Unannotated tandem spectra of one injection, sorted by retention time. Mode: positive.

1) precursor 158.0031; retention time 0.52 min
       m/e  Intensity
=====================
    78.998         30
    97.008         53
   106.992        100
   125.003         89

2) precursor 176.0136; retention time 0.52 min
       m/e  Intensity
=====================
    78.998         10
    97.008         33
   106.992         71
   125.003        100
   158.003         31
   176.014         11

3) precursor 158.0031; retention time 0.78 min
       m/e  Intensity
=====================
    78.998         21
    84.960          8
    97.008         59
    98.061          5
   106.992         93
   125.003        100

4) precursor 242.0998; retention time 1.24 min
       m/e  Intensity
=====================
    98.060          2
   100.076          1
   101.060          1
   107.086          2
   108.081          2
   110.060          1
   112.076          1
   123.080          1
   136.075          2
   150.091          2
   164.070          2
   164.107          2
   168.065          1
   168.102          3
   168.138          2
   178.086          2
   182.081          2
   182.117          3
   196.096          1
   196.133          2
   207.100          1
   210.074          1
   210.112          2
   224.055          1
   224.091          2
   224.128          3
   224.164          2
   242.099        100

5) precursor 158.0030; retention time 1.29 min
       m/e  Intensity
=====================
    78.998         21
    97.008         58
    98.061         13
   106.992         92
   125.003        100
   140.071          4

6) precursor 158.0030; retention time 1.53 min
       m/e  Intensity
=====================
    78.998         20
    97.008         58
    98.061         15
   106.992         87
   116.071          4
   125.003        100
   140.071          5

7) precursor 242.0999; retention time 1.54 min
       m/e  Intensity
=====================
    98.060          3
   108.081          4
   110.060          4
   111.044          3
   122.060          3
   124.076          4
   126.055          4
   138.091          3
   140.071          4
   147.080          3
   150.091          4
   154.086          4
   164.070          5
   164.107          3
   168.101          4
   178.085          3
   181.098          3
   182.081          5
   182.117          8
   183.077          3
   196.096          7
   196.133          5
   200.091          3
   210.075          5
   224.091          6
   224.128          7
   224.165          5
   242.099        100

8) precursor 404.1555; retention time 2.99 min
       m/e  Intensity
=====================
   193.085         18
   217.087         18
   219.102         17
   221.081         17
   231.101         21
   235.096         16
   245.081         18
   249.077         16
   259.097         29
   261.113         17
   263.091         25
   277.107         29
   287.092         23
   291.086         19
   295.118         20
   305.102         52
   305.137         17
   309.098         21
   323.076         20
   323.113         87
   333.097         44
   333.133         24
   337.092         17
   341.123         45
   351.107         74
   351.145         26
   369.118        100
   387.124         30

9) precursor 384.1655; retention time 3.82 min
       m/e  Intensity
=====================
   131.034         17
   201.091         17
   215.107         21
   229.122         17
   243.102         21
   257.117         28
   261.112         20
   275.128         23
   285.112         31
   289.108         24
   303.087         17
   303.123         60
   306.099         17
   307.120         19
   313.107         18
   320.115         17
   321.134         46
   331.118         55
   331.155         22
   348.149         17
   349.091         28
   349.129        100
   352.101         17
   352.138         16
   366.119         29
   366.156         30
   367.139         95
   384.160         51

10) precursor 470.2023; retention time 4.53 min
       m/e  Intensity
=====================
   227.107         33
   297.112         38
   311.128         33
   315.123         40
   325.107         33
   329.139         46
   339.124         33
   343.117         34
   343.155         44
   357.133         45
   361.129         37
   371.149         64
   375.102         45
   375.150         42
   389.122         57
   389.160         68
   399.144         49
   403.093         33
   407.125         44
   407.172         35
   417.114         38
   417.161         84
   421.114         34
   435.126         86
   435.178        100
   453.135         38
   453.178         53
   470.208         59

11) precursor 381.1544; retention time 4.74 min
       m/e  Intensity
=====================
   157.101         35
   171.117         36
   173.096         43
   185.096         38
   197.097         37
   201.091         45
   211.112         40
   213.092         37
   215.107         60
   229.086         36
   229.122         63
   239.107         38
   243.101         44
   257.116         64
   271.134         47
   275.130         39
   285.113         49
   299.129         53
   303.126         57
   317.140         58
   321.142         43
   331.125         45
   335.153         45
   345.135         63
   346.131         35
   349.139        100
   363.149         99
   364.139         63

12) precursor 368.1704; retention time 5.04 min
       m/e  Intensity
=====================
   217.122         17
   227.107         21
   231.102         16
   241.122         23
   243.138         21
   245.118         22
   259.134         26
   262.108         21
   269.118         17
   273.113         25
   287.128         54
   290.140         19
   291.123         18
   305.139         46
   308.114         17
   308.150         19
   315.123         39
   315.160         35
   318.098         22
   319.121         17
   333.134        100
   333.171         29
   336.109         44
   336.145         26
   350.161         34
   351.145         97
   351.182         22
   368.170         60

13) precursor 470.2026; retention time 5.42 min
       m/e  Intensity
=====================
   227.107         25
   241.122         22
   269.118         34
   283.133         27
   285.113         22
   287.128         25
   297.112         35
   301.144         25
   311.128         30
   315.123         31
   329.139         43
   339.123         27
   343.118         27
   343.155         31
   357.133         57
   361.128         25
   371.149         37
   375.146         58
   385.127         31
   389.161         59
   393.160         23
   399.139         28
   403.141         50
   407.176         40
   417.151         71
   421.153         42
   435.167        100
   453.180         49

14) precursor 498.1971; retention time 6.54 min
       m/e  Intensity
=====================
   241.124         38
   253.124         40
   269.118         40
   297.113         40
   297.149         42
   325.144         58
   339.122         42
   339.160         52
   343.122         39
   343.154         44
   357.133         42
   357.170         43
   367.154         51
   371.111         40
   371.150         54
   385.168         79
   389.163         44
   403.130         67
   403.177         54
   413.162         61
   417.196         62
   431.129         40
   431.179         72
   435.157         40
   445.189         72
   449.143         62
   463.152         41
   463.205        100

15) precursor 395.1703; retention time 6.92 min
       m/e  Intensity
=====================
   107.086         45
   157.101         43
   173.096         50
   183.117         47
   187.112         47
   199.112         44
   211.112         65
   215.107         65
   229.123         81
   239.107         63
   243.101         55
   243.138         47
   257.117         93
   257.154         42
   271.134         67
   275.128         53
   285.113         75
   285.149         46
   289.144         55
   299.129         72
   303.124         55
   317.139        100
   331.154         45
   335.151         45
   345.134         75
   363.144         63
   377.156         62
   395.169         85

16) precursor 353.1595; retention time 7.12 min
       m/e  Intensity
=====================
   119.086         10
   145.101         14
   157.101         11
   159.081         10
   159.117         14
   161.096         11
   163.075         11
   171.117         11
   173.096         20
   187.112         17
   201.091         16
   201.128         12
   205.123         11
   215.107         28
   219.102         13
   229.123         22
   233.117         21
   243.102         18
   243.138         11
   247.133         16
   257.117         17
   261.112         23
   275.128         29
   293.138         19
   303.123         16
   321.133         20
   335.149         14
   353.157        100

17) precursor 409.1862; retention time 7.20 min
       m/e  Intensity
=====================
   109.065         46
   119.086         50
   157.101         59
   173.097         53
   187.112         48
   201.091         51
   211.112         63
   215.107         60
   225.128         52
   229.123         74
   239.107         50
   243.101         54
   243.138         78
   253.122         68
   257.117         68
   267.138         56
   271.133        100
   285.112         53
   285.149         83
   289.144         47
   299.128         76
   303.123         51
   313.144         78
   317.139         65
   331.154         99
   359.149         87
   377.162         72
   391.174         67

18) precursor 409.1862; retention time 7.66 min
       m/e  Intensity
=====================
   157.101         47
   171.117         48
   173.096         42
   183.117         52
   197.096         44
   211.113         60
   215.107         53
   225.127         53
   229.122         51
   239.107         59
   243.101         46
   243.138         43
   253.123         59
   257.117         65
   271.133         74
   285.112         44
   285.149         64
   299.128        100
   303.159         44
   313.144         67
   317.139         58
   331.154         75
   359.149         61
   374.166         46
   377.160         63
   391.172         43
   392.175         44
   409.191         63

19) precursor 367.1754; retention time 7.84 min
       m/e  Intensity
=====================
   133.102         11
   145.102         12
   157.101         12
   159.117         12
   161.096         11
   163.076         10
   171.117         12
   173.096         15
   187.112         16
   201.091         13
   201.128         10
   215.107         19
   229.123         23
   233.117         12
   243.139         15
   247.133         12
   257.117         16
   271.134         21
   275.128         18
   289.144         23
   303.123         10
   307.155         14
   317.139         17
   332.158         19
   335.149         16
   349.165         12
   350.168         12
   367.174        100

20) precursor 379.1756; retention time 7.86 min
       m/e  Intensity
=====================
   119.086         34
   133.101         34
   157.101         47
   171.117         46
   173.096         34
   185.133         38
   187.112         38
   199.112         57
   213.127         46
   217.122         34
   227.107         47
   231.137         39
   241.123         71
   245.117         38
   255.139         50
   259.133         53
   269.118         50
   273.149         54
   283.133         52
   287.128         55
   301.144         85
   315.160         33
   319.154         47
   329.139         51
   333.170         43
   347.149         55
   361.165         44
   379.174        100

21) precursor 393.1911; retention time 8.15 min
       m/e  Intensity
=====================
   107.086         44
   145.102         44
   157.101         45
   161.096         46
   171.117         50
   173.096         47
   185.133         46
   213.128         59
   215.107         44
   227.107         61
   227.143         47
   237.128         46
   241.123         67
   245.117         43
   255.138        100
   259.132         52
   269.153         62
   273.113         44
   273.147         50
   283.133         77
   287.165         64
   297.149         71
   301.144         75
   315.160         98
   333.170         55
   343.155         84
   361.165         78
   375.180         67

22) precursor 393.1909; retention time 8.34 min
       m/e  Intensity
=====================
   109.065         42
   157.101         47
   171.117         49
   173.096         45
   185.132         45
   195.117         42
   199.112         43
   203.107         44
   213.127         68
   227.108         51
   227.142         52
   237.128         55
   241.123         62
   245.117         41
   255.138        100
   259.133         42
   269.153         56
   273.149         65
   283.133         74
   287.164         53
   297.149         55
   301.144         74
   315.159         96
   333.170         47
   343.155         73
   361.165         71
   375.180         58
   393.195         97

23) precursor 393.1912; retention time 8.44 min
       m/e  Intensity
=====================
   107.086         52
   119.086         42
   133.102         41
   171.117         48
   199.112         41
   213.092         49
   213.127         51
   215.107         47
   217.123         42
   227.107         59
   227.143         48
   241.123         66
   255.103         48
   255.139         90
   269.118         42
   269.154         61
   273.149         68
   283.134         66
   287.128         44
   297.150         73
   301.144         79
   315.160        100
   319.119         57
   333.170         59
   343.155         66
   361.166         76
   375.181         68
   376.183         44

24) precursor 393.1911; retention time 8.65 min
       m/e  Intensity
=====================
   119.086         38
   143.086         37
   145.101         45
   157.101         51
   169.101         37
   171.116         36
   199.112         50
   209.133         42
   213.127         48
   227.107         64
   237.128         40
   241.122         63
   255.102         38
   255.138         67
   269.117         37
   269.153         45
   273.148         48
   283.133         66
   287.165         46
   297.148         56
   301.144         77
   315.159         77
   333.170         46
   343.154         62
   361.164         76
   375.179         53
   376.183         60
   393.196        100

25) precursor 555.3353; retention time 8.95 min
       m/e  Intensity
=====================
   214.159         11
   229.183          6
   256.206          5
   475.369        100
   511.346          8
   519.359         16
   555.335         38

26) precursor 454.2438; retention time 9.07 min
       m/e  Intensity
=====================
   107.086         33
   184.074         53
   229.124         33
   239.109         33
   257.117         34
   267.139         40
   281.154         39
   285.112         33
   285.149         40
   299.128         37
   299.165         63
   309.149         33
   313.144         34
   327.160         81
   341.175         40
   345.133         46
   345.171         58
   355.155         38
   359.148         39
   359.186         82
   373.165         50
   377.156         40
   377.199         37
   387.181         76
   405.152         48
   405.197        100
   419.209         73
   437.226         48

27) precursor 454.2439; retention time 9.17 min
       m/e  Intensity
=====================
   104.108         40
   107.086         42
   119.086         40
   133.102         38
   184.074         84
   239.143         39
   257.118         39
   267.139         47
   281.154         44
   285.149         59
   299.128         44
   299.164         58
   313.144         48
   317.175         39
   327.159         88
   341.175         58
   345.133         45
   345.170         84
   355.154         45
   359.186         89
   373.164         57
   377.155         44
   377.201         41
   387.180         80
   405.151         58
   405.197        100
   419.207         75
   437.225         50

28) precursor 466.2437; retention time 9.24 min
       m/e  Intensity
=====================
    95.086         36
   104.108         64
   107.086         42
   119.086         34
   121.102         33
   133.101         34
   184.073         94
   199.112         32
   255.138         33
   269.154         40
   279.138         31
   293.154         38
   297.149         42
   311.128         36
   311.164         47
   329.175         39
   339.159         55
   343.192         34
   353.175         41
   357.171         47
   371.185         71
   385.162         34
   389.196         58
   399.180         69
   403.215         32
   417.194        100
   431.204         66
   449.217         52

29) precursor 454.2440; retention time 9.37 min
       m/e  Intensity
=====================
   104.108         34
   107.086         41
   113.024         36
   119.086         41
   133.101         34
   145.101         34
   215.108         34
   243.139         37
   253.123         35
   257.154         34
   267.139         48
   285.149         50
   295.134         39
   299.165         64
   309.149         38
   313.144         39
   327.160         73
   331.191         36
   341.175         44
   345.171         62
   355.155         56
   359.186         78
   373.165         50
   377.200         50
   387.180         73
   405.195        100
   419.206         62
   437.223         44

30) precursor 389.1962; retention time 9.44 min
       m/e  Intensity
=====================
    95.050         23
    95.086         25
   105.071         26
   107.086         31
   119.086         24
   121.102         23
   133.102         29
   145.102         24
   147.081         22
   171.117         23
   173.096         24
   199.112         22
   209.134         24
   213.128         22
   223.148         23
   227.107         24
   237.128         28
   251.144         23
   255.138         26
   269.154         39
   283.169         27
   297.148         34
   311.164         53
   329.175         43
   339.159         34
   357.170         46
   371.185         32
   389.195        100

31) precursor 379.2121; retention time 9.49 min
       m/e  Intensity
=====================
   107.086         43
   119.086         52
   145.101         38
   157.101         43
   159.117         62
   171.117         50
   173.133         48
   187.112         42
   199.112         45
   213.128         43
   217.123         40
   227.107         55
   227.143         45
   241.123         53
   245.117         58
   259.132         43
   269.154         60
   283.170         56
   287.129         52
   287.165         78
   301.144         42
   301.181         89
   319.191         59
   329.175         60
   347.149         38
   347.186         64
   361.201         54
   379.217        100

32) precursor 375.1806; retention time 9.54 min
       m/e  Intensity
=====================
   107.086         36
   119.086         36
   133.102         36
   145.101         37
   157.101         33
   171.117         40
   173.096         34
   183.117         31
   195.118         31
   209.134         36
   211.111         29
   213.129         34
   223.112         38
   227.108         32
   227.143         30
   237.128         43
   241.123         36
   255.138         55
   265.123         47
   269.154         55
   283.133         54
   297.149         65
   297.185         32
   315.159         59
   343.154         59
   343.192         32
   357.207         46
   375.179        100

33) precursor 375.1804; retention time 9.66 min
       m/e  Intensity
=====================
    95.086         37
   105.070         38
   107.086         47
   119.086         37
   133.101         41
   145.102         41
   157.101         47
   171.117         38
   173.096         39
   209.133         53
   213.128         39
   223.113         44
   227.108         37
   237.128         65
   241.123         53
   255.139         63
   265.123         39
   269.155         50
   283.134         71
   297.149         65
   297.186         51
   315.160         75
   315.196         40
   325.144         36
   343.155         59
   343.191         36
   357.207         48
   375.179        100

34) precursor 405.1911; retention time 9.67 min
       m/e  Intensity
=====================
    93.070         29
    95.086         31
   107.086         37
   119.086         31
   133.102         37
   145.101         31
   157.102         32
   159.117         29
   161.096         34
   171.116         27
   173.096         31
   199.112         30
   225.128         39
   239.144         34
   253.122         29
   267.138         34
   285.149         29
   295.169         31
   299.164         27
   309.186         27
   313.144         39
   327.159         30
   327.196         37
   345.167         28
   355.190         28
   373.162         38
   387.219         47
   405.186        100

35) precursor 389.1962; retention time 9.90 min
       m/e  Intensity
=====================
    81.070         28
    95.086         33
   105.070         27
   107.086         34
   119.086         37
   121.102         30
   133.102         30
   157.101         36
   171.117         33
   173.096         32
   195.117         32
   209.133         33
   213.127         28
   223.149         32
   237.128         36
   241.122         28
   251.144         36
   255.139         32
   269.154         43
   283.133         27
   283.170         29
   297.149         49
   311.165         46
   311.202         36
   329.175         54
   357.169         44
   371.225         31
   389.194        100

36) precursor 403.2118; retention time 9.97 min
       m/e  Intensity
=====================
    81.071         33
    93.071         31
    95.086         37
   105.070         38
   107.086         48
   109.065         32
   109.102         30
   119.086         49
   133.101         47
   135.081         30
   145.101         33
   157.101         32
   159.117         36
   171.117         28
   173.096         35
   183.117         28
   197.133         28
   251.107         28
   265.159         35
   269.155         32
   283.170         39
   293.155         42
   311.165         41
   325.180         51
   343.191         40
   371.187         45
   385.245         34
   403.209        100

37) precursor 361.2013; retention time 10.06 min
       m/e  Intensity
=====================
   105.070         37
   107.086         39
   119.086         36
   133.101         38
   145.101         34
   157.101         40
   171.117         37
   173.096         34
   183.117         38
   185.133         39
   195.117         36
   209.132         36
   213.127         61
   223.148         51
   227.143         37
   241.159         47
   251.144         40
   255.139         36
   269.154         96
   283.169         78
   287.165         33
   301.143         41
   301.180         83
   311.164         54
   329.137         35
   329.175        100
   343.190         34
   361.200         84

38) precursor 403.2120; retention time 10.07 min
       m/e  Intensity
=====================
    81.071         30
    93.070         26
    95.086         26
   107.086         29
   109.065         27
   119.086         30
   121.101         34
   133.101         35
   145.101         27
   149.096         26
   157.101         31
   171.117         30
   187.112         24
   197.133         24
   209.133         27
   223.149         29
   251.144         25
   265.159         31
   283.170         30
   293.154         31
   297.185         25
   311.165         27
   325.180         32
   329.176         24
   343.154         26
   343.190         32
   371.185         39
   403.210        100

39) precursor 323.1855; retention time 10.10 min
       m/e  Intensity
=====================
    95.086         20
   107.086         24
   109.102         23
   119.086         31
   121.102         27
   133.065         22
   133.101         23
   145.101         23
   147.081         21
   147.117         21
   157.101         24
   161.060         24
   171.117         39
   185.133         27
   189.091         19
   189.128         21
   193.086         43
   203.108         19
   213.127         20
   217.123         21
   231.138         42
   245.154         30
   249.149        100
   263.142         26
   273.149         20
   291.160         26
   305.175         32
   309.088         20

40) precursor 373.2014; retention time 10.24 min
       m/e  Intensity
=====================
    81.071         28
    93.070         26
    95.086         33
   107.086         33
   109.065         26
   109.102         29
   119.086         38
   133.102         37
   145.102         36
   157.101         29
   169.101         26
   171.117         29
   173.096         26
   183.116         26
   185.133         41
   197.132         35
   221.135         26
   225.128         37
   235.149         29
   239.143         32
   281.154         47
   295.170         41
   299.165         31
   313.180         55
   341.175         64
   355.191         81
   355.229         25
   373.200        100

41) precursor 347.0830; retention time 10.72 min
       m/e  Intensity
=====================
    81.071         12
    93.070          6
    95.086         17
   105.070          7
   107.086         10
   109.102         12
   119.086         11
   121.102         13
   133.101          8
   145.101          8
   147.117          7
   157.102          7
   159.117          9
   171.117          8
   173.133          7
   185.133          6
   187.148          6
   213.128          6
   255.175          9
   269.190          7
   273.186          6
   283.169          7
   287.203         14
   297.185          6
   311.200          5
   315.195         18
   329.211         12
   347.083        100

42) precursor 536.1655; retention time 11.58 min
       m/e  Intensity
=====================
    91.058         12
   149.045         19
   167.056         26
   223.064          4
   225.043          6
   239.095          8
   281.051         14
   283.031          8
   299.062        100
   344.977         16
   359.028          8
   415.037         14

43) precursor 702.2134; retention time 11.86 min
       m/e  Intensity
=====================
    91.058         96
   149.045         13
   167.055         30
   223.064         41
   225.043         34
   227.022          6
   268.978         22
   281.053         11
   283.031          7
   285.010         69
   297.083         10
   299.062         79
   303.021          8
   341.018          7
   355.070        100
   359.029         74
   371.102         29
   373.079         15
   429.089         41
   445.118          5

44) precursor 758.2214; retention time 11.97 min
       m/e  Intensity
=====================
    91.058         40
   149.045         26
   167.055         40
   221.085         11
   225.043         21
   227.021          5
   239.095         27
   281.052         12
   283.031          4
   285.011          8
   299.062        100
   342.996          5
   344.978         14
   355.071         14
   359.029         42
   415.038         11
   429.089         10
   503.109          5

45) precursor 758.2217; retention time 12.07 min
       m/e  Intensity
=====================
    91.058         38
   149.045         21
   167.056         36
   221.085         10
   225.043         24
   239.095         24
   281.050         14
   283.032          6
   285.011          9
   299.062        100
   341.019          4
   342.997          6
   344.977         16
   355.071         12
   359.028         35
   415.038         17
   429.089         12
   503.106          6

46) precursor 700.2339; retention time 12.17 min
       m/e  Intensity
=====================
    91.058         73
   149.045         11
   167.055         16
   223.064         27
   225.043         28
   227.022          6
   268.979         16
   281.051         13
   283.030          6
   285.010         64
   297.083          8
   299.062         70
   303.020         12
   341.016          8
   355.070        100
   359.029         51
   371.102         22
   373.081         12
   429.089         16

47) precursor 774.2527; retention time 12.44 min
       m/e  Intensity
=====================
    91.058         85
   149.045         14
   167.056         21
   223.064         17
   225.043         26
   227.022          8
   239.095          6
   266.998          5
   268.978         22
   281.052         11
   283.030          8
   285.010         77
   297.081          4
   299.062         82
   303.020         14
   341.018          8
   342.996          6
   355.070        100
   359.029         62
   371.102         24
   373.080         11
   429.089         16

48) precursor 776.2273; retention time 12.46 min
       m/e  Intensity
=====================
    91.058        100
   149.045         19
   167.056         27
   223.064         31
   225.043         28
   239.095          9
   268.978         19
   281.050         13
   283.030          6
   285.009         69
   286.010         11
   287.007         14
   297.084          6
   299.062         89
   300.063         12
   301.060         14
   303.021         13
   355.071         92
   356.070         17
   357.068         33
   359.029         56
   360.027         11
   361.028         18
   371.101         23
   373.079         11
   429.088         22
   430.089          6
   431.088          8

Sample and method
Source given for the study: environmental samples
Mass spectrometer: Q Exactive
Preparation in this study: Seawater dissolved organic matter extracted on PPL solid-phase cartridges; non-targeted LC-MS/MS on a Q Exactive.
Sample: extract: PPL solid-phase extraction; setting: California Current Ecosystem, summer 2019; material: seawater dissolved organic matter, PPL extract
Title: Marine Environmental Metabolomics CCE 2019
